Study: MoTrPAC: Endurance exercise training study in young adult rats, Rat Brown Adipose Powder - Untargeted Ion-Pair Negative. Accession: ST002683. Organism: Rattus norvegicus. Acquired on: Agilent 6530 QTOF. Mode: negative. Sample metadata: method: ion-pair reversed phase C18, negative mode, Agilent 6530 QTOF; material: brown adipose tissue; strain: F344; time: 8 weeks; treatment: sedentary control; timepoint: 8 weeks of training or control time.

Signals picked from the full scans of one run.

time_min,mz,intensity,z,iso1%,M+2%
13.75,627.017,3.2e3,-,-,-
13.75,748.048,3.2e3,-,-,-
13.75,782.054,2.5e3,-,-,-
13.75,816.054,2.5e3,-,-,-
13.75,854.059,2.5e3,-,-,-
13.75,798.053,2.4e3,-,-,-
13.75,547.007,2.4e3,-,-,-
13.75,830.058,2.3e3,-,-,-
13.75,510.999,2.3e3,-,-,-
13.77,868.064,5.2e3,-,-,-
13.77,141.017,4.5e3,-,-,-
13.77,657.025,4.1e3,-,-,-
13.77,587.011,3.5e3,-,-,-
13.77,658.039,3.3e3,-,-,-
13.77,776.048,2.8e3,-,-,-
13.77,634.021,2.6e3,-,-,-
13.77,800.056,2.6e3,-,-,-
13.77,794.058,2.4e3,-,-,-
13.77,62.987,2.3e3,-,-,-
13.78,838.544,9.3e3,1,51,-
13.78,231.944,5.9e3,-,-,-
13.78,515.314,5.3e3,-,-,-
13.78,525.343,5.3e3,-,-,-
13.78,796.495,4.7e3,-,-,-
13.78,621.362,4.5e3,-,-,-
13.78,782.480,4.1e3,1,74,-
13.78,541.000,2.8e3,-,-,-
13.78,662.025,2.7e3,-,-,-
13.78,445.301,2.3e3,-,-,-
13.78,580.391,2.0e3,-,-,-
13.80,790.048,3.2e3,-,-,-
13.80,826.048,2.9e3,-,-,-
13.80,712.412,2.6e3,-,-,-
13.82,323.186,4.7e3,-,-,-
13.82,510.270,3.1e3,-,-,-
13.82,579.008,2.4e3,-,-,-
13.82,730.045,2.3e3,-,-,-
13.83,964.267,4.6e3,-,-,-
13.83,953.044,4.3e3,-,-,-
13.83,808.047,2.5e3,-,-,-
13.83,531.000,2.3e3,-,-,-
13.83,686.045,2.2e3,-,-,-
13.85,988.265,3.4e3,1,35,-
13.85,679.023,2.9e3,-,-,-
13.85,772.046,2.6e3,-,-,-
13.87,496.305,5.6e3,1,36,-
13.87,824.056,2.0e3,-,-,-
13.88,287.121,9.3e3,-,-,-
13.88,1166.693,7.1e3,-,-,-
13.88,514.360,3.1e3,-,-,-
13.88,601.006,2.5e3,-,-,-
13.88,660.030,2.1e3,-,-,-
13.88,577.006,2.1e3,-,-,-
13.90,730.031,2.7e3,-,-,-
13.90,712.028,2.5e3,-,-,-
13.90,569.005,2.5e3,-,-,-
13.92,475.284,5.4e3,-,-,-
13.92,538.280,2.2e3,-,-,-
13.93,562.279,3.1e3,-,-,-
13.93,426.261,3.0e3,-,-,-
13.93,391.288,2.3e3,-,-,-
13.93,619.009,2.3e3,-,-,-
13.93,474.222,2.1e3,-,-,-
13.95,1081.716,9.1e3,-,-,-
13.95,1039.035,2.5e3,1,57,-
13.95,1149.048,2.3e3,-,-,-
13.95,605.004,2.1e3,-,-,-
13.95,1187.056,2.0e3,-,-,-
13.97,280.159,3.4e3,-,-,-
13.97,498.293,2.5e3,-,-,-
13.97,1105.050,2.3e3,-,-,-
13.97,1043.047,2.1e3,-,-,-
13.97,1057.046,2.0e3,-,-,-
13.98,411.249,8.7e3,1,26,-
13.98,473.219,5.2e3,-,-,-
13.98,484.276,2.7e3,-,-,-
13.98,468.266,2.7e3,-,-,-
13.98,1143.057,2.3e3,1,60,-
14.00,467.286,2.9e3,-,-,-
14.00,1099.055,2.6e3,-,-,-
14.00,404.276,2.5e3,-,-,-
14.00,1189.057,2.3e3,-,-,-
14.00,1079.050,2.2e3,-,-,-
14.00,1139.058,2.2e3,-,-,-
14.00,1169.055,2.2e3,1,87,-
14.00,395.149,2.2e3,-,-,-
14.00,1159.056,2.1e3,-,-,-
14.00,1125.052,2.1e3,1,69,-
14.02,389.308,3.6e3,-,-,-
14.02,401.337,3.3e3,-,-,-
14.02,1153.055,2.8e3,-,-,-
14.02,920.242,2.4e3,-,-,-
14.02,1141.054,2.4e3,-,-,-
14.02,1077.047,2.3e3,-,-,-
14.02,1135.054,2.3e3,-,-,-
14.02,1053.039,2.3e3,-,-,-
14.02,1069.049,2.2e3,1,61,-
14.02,1137.054,2.2e3,-,-,-
14.02,1163.056,2.1e3,-,-,-
14.03,1075.047,2.9e3,-,-,-
